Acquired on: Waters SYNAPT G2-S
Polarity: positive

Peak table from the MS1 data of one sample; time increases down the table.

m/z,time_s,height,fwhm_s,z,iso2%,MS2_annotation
759.525,806,4.6e3,39,2,-,
806.499,806,4.2e3,17,-,-,
703.571,806,3.9e3,77,-,-,
575.499,806,3.0e3,35,-,-,
842.584,806,2.9e3,38,1,-,
780.501,806,2.6e3,72,-,-,
759.950,806,2.3e3,51,3,-,
760.116,806,1.9e3,51,-,-,
749.501,806,1.9e3,86,-,-,
758.909,806,1.8e3,39,-,-,
768.550,811,2.0e4,35,1,20,
550.626,811,1.8e4,21,1,-,
824.573,811,1.1e4,60,1,-,
816.548,811,6.6e3,25,-,-,
820.591,811,2.5e3,47,-,-,
759.646,811,2.0e3,60,2,-,
758.635,811,1.9e3,84,-,-,
785.503,811,1.8e3,39,-,-,
743.539,811,1.8e3,39,-,-,
524.369,815,2.7e4,18,1,-,
794.565,815,1.5e4,55,1,-,
843.655,815,3.9e3,46,-,-,
760.006,815,3.2e3,39,-,-,
774.510,815,2.1e3,39,-,-,
758.498,815,1.8e3,42,-,-,
806.312,815,1.7e3,65,-,-,
184.073,820,8.5e4,137,1,-,C5H15NO4P+
311.256,820,6.5e3,25,-,-,
125.000,820,6.4e3,135,-,-,
671.499,820,4.2e3,42,-,-,
807.224,820,4.0e3,30,1,39,
807.499,820,4.0e3,26,-,-,
773.547,820,3.5e3,60,-,-,
828.670,820,3.2e3,34,1,-,
830.480,820,2.1e3,30,-,-,
792.587,820,1.8e3,39,-,-,
806.567,824,5.0e6,42,1,14,C44H82NNaO8P+
828.549,824,1.4e6,47,1,-,C46H80NO8P [M+Na]+
769.475,824,5.3e4,52,1,-,
645.483,824,1.3e4,52,1,-,
807.435,824,3.2e3,30,3,-,
807.784,824,2.9e3,21,1,-,
807.009,824,2.9e3,34,-,-,
807.243,824,2.5e3,35,-,-,
808.123,824,2.1e3,39,3,-,
807.410,824,2.1e3,34,1,-,
799.572,824,2.1e3,47,-,-,
791.455,824,1.8e3,25,-,-,
809.141,824,1.8e3,33,-,-,
844.523,829,5.1e5,51,1,19,
785.450,829,2.3e4,51,1,25,
752.519,829,1.3e4,81,1,-,
806.761,829,6.0e3,39,1,-,
806.957,829,3.5e3,34,2,-,
774.501,829,3.1e3,39,1,-,
807.021,829,2.5e3,47,3,-,
808.039,829,2.4e3,47,3,-,
806.868,829,2.4e3,33,2,-,
808.166,829,2.0e3,68,2,-,
806.817,829,2.0e3,51,3,-,
832.582,832,5.7e5,47,1,-,PC 40:7; C48H82NO8P [M+H]+
824.557,832,1.6e4,72,1,-,
806.622,832,1.1e4,47,1,-,
535.250,832,6.6e3,35,1,-,
831.495,832,4.9e3,145,-,-,
702.504,832,4.0e3,39,-,-,
807.922,832,3.5e3,30,3,-,
415.156,832,3.4e3,35,-,-,
828.598,832,3.1e3,21,1,-,
808.079,832,3.1e3,44,-,-,
848.582,832,2.7e3,46,-,-,
591.215,832,2.5e3,51,-,-,
807.804,832,2.4e3,47,3,-,
575.243,832,2.3e3,65,-,-,
807.121,832,2.3e3,51,3,-,
807.268,832,2.2e3,30,-,-,
647.456,832,2.1e3,55,-,-,
838.540,832,1.7e3,35,-,-,
778.534,836,1.7e5,98,1,-,
771.484,836,7.1e3,56,1,-,
806.466,836,4.5e3,42,2,-,
355.068,836,4.4e3,30,-,-,
811.465,836,3.8e3,46,1,-,
807.958,836,3.5e3,47,3,-,
808.350,836,3.1e3,39,-,-,
825.586,836,2.0e3,21,-,-,
807.107,836,2.0e3,44,-,-,
762.504,841,7.2e4,17,1,-,
784.486,841,2.5e4,25,1,-,
621.485,841,2.1e4,17,1,-,
610.182,841,1.8e4,21,1,44,
814.533,841,1.1e4,60,1,-,
716.551,841,4.1e3,26,-,-,
760.485,841,3.8e3,21,-,-,
808.211,841,2.5e3,38,2,-,
665.512,841,1.8e3,21,-,-,
809.311,841,1.7e3,51,-,-,
340.357,845,1.1e4,21,-,-,
651.532,845,7.6e3,26,1,18,
738.503,845,7.4e3,17,-,-,
836.517,845,4.1e3,51,1,-,
822.603,845,3.6e3,76,1,-,
817.554,845,3.2e3,84,-,-,
741.446,845,3.2e3,51,1,-,
833.452,845,3.1e3,26,-,-,
807.994,845,3.0e3,47,-,-,
718.535,845,3.0e3,38,-,-,
830.494,845,2.8e3,106,-,-,
807.191,845,2.2e3,55,-,-,
311.126,845,2.0e3,21,-,-,
802.466,845,1.9e3,26,-,-,
672.506,845,1.8e3,26,-,-,
817.491,850,1.1e4,46,-,-,
832.483,850,4.3e3,17,-,-,
391.340,850,1.8e3,21,-,-,
637.304,853,2.5e4,21,-,-,
810.501,853,2.2e4,35,1,-,
647.500,853,1.8e4,17,1,-,
748.524,853,9.2e3,12,1,-,
684.201,853,8.9e3,26,1,51,
385.273,853,4.6e3,179,-,-,
802.589,853,1.9e3,119,-,-,
800.518,858,3.3e4,55,1,-,C44H76NNaO8P+
796.582,858,1.7e4,52,1,23,
808.323,858,1.3e4,30,-,-,
798.565,858,7.3e3,63,1,-,
834.532,858,4.0e3,51,1,-,
825.577,858,2.9e3,33,-,-,
844.578,858,2.5e3,42,1,-,
763.467,858,2.5e3,26,1,-,
425.326,858,2.4e3,73,-,-,
833.499,858,2.4e3,82,-,-,
775.548,858,2.0e3,68,-,-,
703.543,858,2.0e3,73,-,-,
811.598,862,3.2e4,82,1,-,
816.491,862,1.8e4,56,-,-,
767.460,862,1.7e4,38,1,-,
849.560,862,7.2e3,43,-,-,
747.490,862,6.2e3,110,1,-,
776.574,862,5.6e3,52,1,-,
826.594,862,4.7e3,42,1,-,
643.467,862,4.3e3,47,1,-,
822.593,862,4.2e3,72,-,-,
733.532,862,3.3e3,55,-,-,
690.504,862,2.2e3,51,-,-,
801.576,862,2.1e3,76,-,-,
706.505,862,2.0e3,111,-,-,
757.418,862,1.8e3,33,-,-,
826.533,866,2.9e5,38,1,-,C46H78NNaO8P+
740.520,866,2.0e5,21,1,10,C41H75NO8P+
842.507,866,1.6e5,38,1,-,
762.502,866,8.1e4,21,1,-,
599.502,866,7.3e4,21,1,10,
754.535,866,7.0e4,89,1,-,
778.476,866,2.3e4,21,1,-,
784.486,866,2.1e4,21,-,-,
792.491,866,1.2e4,43,-,-,
783.434,866,8.1e3,47,1,-,
728.520,866,7.6e3,51,1,-,
800.459,866,6.9e3,43,-,-,
313.273,866,6.7e3,25,-,-,
800.575,866,5.8e3,33,1,-,
712.605,866,4.5e3,56,1,-,
819.574,866,3.5e3,38,-,-,
589.480,866,3.0e3,89,-,-,
635.521,866,2.4e3,72,-,-,
699.594,866,2.1e3,105,-,-,
733.520,866,1.9e3,46,-,-,
766.535,871,2.1e5,21,1,12,
788.518,871,7.5e4,33,1,-,
744.551,871,6.2e4,30,1,-,C41H78NO8P [M+H]+
625.517,871,5.0e4,21,1,12,
804.493,871,2.3e4,21,1,19,
536.164,871,2.2e4,17,-,-,
776.518,871,2.0e4,68,1,-,
353.247,871,1.6e4,21,-,-,
774.560,871,1.2e4,42,1,-,
281.051,871,1.0e4,17,-,-,
371.257,871,7.8e3,12,-,-,
794.603,871,7.5e3,56,1,-,
826.474,871,7.5e3,35,1,34,
339.288,871,4.7e3,21,-,-,
551.501,871,3.3e3,97,1,-,
747.548,871,3.1e3,33,-,-,
698.592,871,2.7e3,77,-,-,
717.560,871,2.6e3,86,-,-,
607.489,871,2.1e3,60,-,-,
760.433,871,1.9e3,26,-,-,
831.641,871,1.8e3,47,-,-,
793.480,874,2.0e4,30,1,26,
782.509,874,1.3e4,51,1,-,
809.449,874,9.3e3,26,1,28,
808.519,874,7.7e3,33,1,-,
798.555,874,7.1e3,38,-,-,
768.589,874,4.6e3,51,1,-,
789.612,874,3.5e3,89,-,-,
816.589,874,3.1e3,72,1,-,
280.096,874,2.9e3,258,-,-,
766.577,874,2.3e3,25,-,-,
832.641,874,2.1e3,93,-,-,
832.502,874,2.0e3,26,-,-,
830.566,879,1.2e6,35,1,-,
770.567,879,4.2e4,30,1,-,C43H81NO8P+
738.504,879,3.7e4,17,1,-,
760.487,879,1.5e4,17,-,-,
597.486,879,1.4e4,17,1,-,
259.169,879,9.3e3,17,-,-,
790.574,879,7.5e3,44,1,-,
669.482,879,5.6e3,26,1,-,
816.579,879,2.6e3,42,-,-,
693.529,879,2.2e3,22,-,-,
321.146,879,2.2e3,34,-,-,
823.596,879,1.9e3,72,-,-,
835.518,879,1.9e3,26,-,-,
717.444,879,1.7e3,25,-,-,
619.288,883,1.2e4,12,-,-,
475.296,883,4.8e3,25,1,30,
415.174,883,4.4e3,16,-,-,
419.234,883,4.1e3,25,-,-,
363.171,883,3.9e3,30,-,-,
830.686,883,2.6e3,25,-,-,
834.597,888,2.2e5,47,1,12,C48H85NO8P+
783.525,888,5.6e3,30,-,-,
788.465,888,3.5e3,39,-,-,
783.761,888,3.5e3,30,-,-,
782.907,888,2.8e3,42,-,-,
783.378,888,2.0e3,26,1,-,
831.629,888,1.9e3,60,-,-,
784.112,888,1.8e3,30,-,-,
782.566,892,3.7e6,34,1,16,
804.550,892,1.2e6,73,1,-,
820.522,892,5.2e5,42,1,21,
745.475,892,4.1e4,39,1,16,
761.449,892,2.2e4,42,1,22,
413.265,892,1.2e4,21,-,-,
621.483,892,1.0e4,44,-,-,
149.024,892,7.1e3,30,-,-,
522.593,892,2.9e3,16,-,-,
784.008,892,2.6e3,26,-,-,
769.589,892,2.5e3,76,-,-,
846.596,892,2.5e3,51,-,-,
784.202,892,2.5e3,30,2,-,
808.631,892,2.4e3,34,-,-,
691.488,892,2.2e3,65,-,-,
784.133,892,2.1e3,30,-,-,
783.315,892,1.8e3,47,3,-,
800.586,892,1.8e3,42,-,-,
783.121,892,1.8e3,26,-,-,
808.581,896,7.3e5,46,1,15,
784.273,896,3.7e3,16,-,-,
783.919,896,3.3e3,35,3,-,
782.953,896,3.1e3,51,1,-,
784.417,896,2.1e3,25,-,-,
782.426,896,2.0e3,26,3,-,
670.560,896,1.9e3,39,-,-,
663.452,901,2.1e6,17,1,9,Tris(2;4-di-tert-butylphenyl)phosphate; C42H63O4P [M+H]+
607.389,901,2.4e5,17,1,7,
685.433,901,1.7e5,17,1,9,
701.407,901,1.3e5,17,1,16,
495.264,901,1.1e5,17,1,6,
383.140,901,1.0e5,17,1,-,
439.202,901,9.9e4,17,1,-,
327.077,901,9.6e4,17,1,-,
551.327,901,7.3e4,17,1,-,
847.538,901,5.0e4,55,-,-,
708.509,901,1.1e4,17,1,-,
771.490,901,9.8e3,34,1,23,
251.046,901,8.4e3,12,-,-,
721.504,901,6.0e3,17,-,-,
750.515,901,5.0e3,35,-,-,
808.531,901,3.1e3,25,-,-,
579.533,901,2.8e3,97,-,-,
804.669,901,2.8e3,73,-,-,
783.822,901,2.4e3,35,1,-,
724.605,901,2.3e3,111,-,-,
782.809,901,2.1e3,51,3,-,
453.356,901,2.0e3,68,-,-,
783.298,901,2.0e3,25,2,-,
738.503,904,5.2e4,30,1,-,
760.485,904,2.1e4,30,1,-,
597.486,904,1.7e4,22,1,-,
782.466,904,7.4e3,17,-,-,
776.461,904,6.7e3,37,1,-,
773.585,904,6.3e3,56,-,-,
783.458,904,5.4e3,21,-,-,
787.462,904,4.9e3,55,-,-,
824.524,904,4.7e3,21,-,-,
787.538,904,4.3e3,30,-,-,
784.044,904,4.1e3,35,-,-,
793.496,904,4.0e3,30,-,-,
801.509,904,3.5e3,34,-,-,
785.513,904,3.5e3,72,-,-,
799.441,904,2.7e3,39,-,-,
783.184,904,2.5e3,37,-,-,
784.658,904,2.2e3,42,-,-,
617.512,904,2.0e3,81,-,-,
764.519,909,4.6e4,42,1,-,
786.502,909,1.8e4,39,1,-,
623.500,909,1.7e4,39,1,-,
260.992,909,9.9e3,37,-,-,
802.474,909,6.6e3,25,1,29,
573.485,909,5.4e3,17,-,-,
808.480,909,5.4e3,26,-,-,
784.525,909,4.4e3,51,-,-,
736.487,909,3.9e3,17,-,-,
801.503,909,3.8e3,51,-,-,
810.495,909,3.7e3,39,-,-,
795.612,909,1.9e3,34,-,-,
783.258,909,1.9e3,37,-,-,
824.457,909,1.8e3,30,-,-,
846.534,913,1.1e5,60,-,-,
792.551,913,7.4e4,30,1,-,
830.503,913,1.4e4,38,1,-,
746.566,913,1.2e4,47,1,-,
714.504,913,9.4e3,17,1,-,
337.273,913,2.7e3,119,-,-,
684.574,913,2.0e3,110,-,-,
799.566,913,1.8e3,25,-,-,
806.566,918,1.5e6,26,1,-,PC 38:6; C46H80NO8P [M+H]+
716.520,918,5.9e4,16,1,11,PE 34:2; C39H74NO8P [M+H]+
818.566,918,4.7e4,26,1,-,
742.535,918,4.2e4,21,1,-,C41H77NO8P+
575.501,918,3.2e4,21,1,9,
820.579,918,2.9e4,35,1,-,
814.532,918,2.0e4,26,1,-,
601.516,918,1.7e4,21,1,-,
840.549,918,1.3e4,26,-,-,
754.476,918,9.1e3,21,1,-,
842.562,918,8.2e3,30,1,22,
724.525,918,6.1e3,25,-,-,
780.482,918,5.4e3,33,-,-,
745.542,918,3.8e3,35,-,-,
841.542,918,3.1e3,35,-,-,
807.505,918,2.8e3,47,-,-,
847.604,918,2.4e3,77,-,-,
777.566,918,1.9e3,30,-,-,
828.548,922,3.9e5,30,1,-,
844.522,922,2.6e5,25,1,-,
769.479,922,2.0e4,35,-,-,
785.449,922,1.2e4,33,1,-,
772.580,922,1.2e4,68,-,-,
841.495,922,8.6e3,33,-,-,
441.296,922,7.0e3,35,1,-,
645.482,922,6.1e3,30,1,-,
783.495,922,5.9e3,68,-,-,
704.519,922,5.2e3,25,-,-,
705.503,922,5.0e3,56,-,-,
457.270,922,3.5e3,35,-,-,
778.475,922,2.6e3,16,-,-,
833.512,922,2.4e3,124,-,-,
782.065,922,2.0e3,42,-,-,
802.533,925,3.7e5,26,1,-,
732.551,925,1.6e5,21,1,10,
467.204,925,2.6e4,12,-,-,
768.549,925,2.2e4,47,1,-,
743.461,925,2.0e4,30,1,-,
483.178,925,2.0e4,12,-,-,
655.314,925,7.3e3,17,-,-,
780.502,925,6.2e3,35,1,46,
706.531,925,5.2e3,30,-,-,
619.468,925,5.0e3,26,-,-,
695.461,925,4.0e3,16,-,-,
792.594,925,3.4e3,33,1,-,
124.087,925,3.1e3,119,-,-,
780.601,925,3.0e3,38,-,-,
807.491,925,2.5e3,25,-,-,
818.613,925,2.5e3,30,-,-,
785.526,925,1.9e3,56,-,-,
798.594,925,1.9e3,25,-,-,
800.447,925,1.8e3,42,-,-,
780.550,930,1.5e6,30,1,-,C42H80NNaO8P+
818.507,930,2.7e5,26,1,-,
623.315,930,1.3e5,21,1,5,C27H53NaO12P+
730.536,930,6.0e4,21,1,-,
645.296,930,5.3e4,17,1,-,
770.504,930,4.7e4,21,1,18,
752.517,930,2.7e4,25,1,-,
661.270,930,2.6e4,17,-,-,
768.491,930,2.1e4,21,-,-,
759.433,930,1.4e4,26,1,-,
465.234,930,1.2e4,17,-,-,
790.534,930,1.1e4,47,1,-,
824.538,930,1.1e4,17,-,-,
713.283,930,9.8e3,14,-,-,
838.501,930,8.3e3,17,1,25,
703.571,930,8.1e3,38,1,-,
781.272,930,7.6e3,17,1,-,
806.502,930,6.1e3,38,-,-,
701.556,930,5.7e3,26,1,-,
812.515,930,5.3e3,35,-,-,
723.538,930,4.7e3,30,-,-,
621.298,930,2.7e3,25,-,-,
833.500,930,1.9e3,30,-,-,
758.566,934,1.6e6,17,1,10,C42H81NO8P+
796.522,934,5.7e5,17,1,15,
756.551,934,3.1e5,21,1,-,
778.533,934,1.4e5,21,1,-,
848.536,934,1.2e5,17,1,-,
794.506,934,1.0e5,21,1,-,
341.304,934,9.4e4,22,1,3,
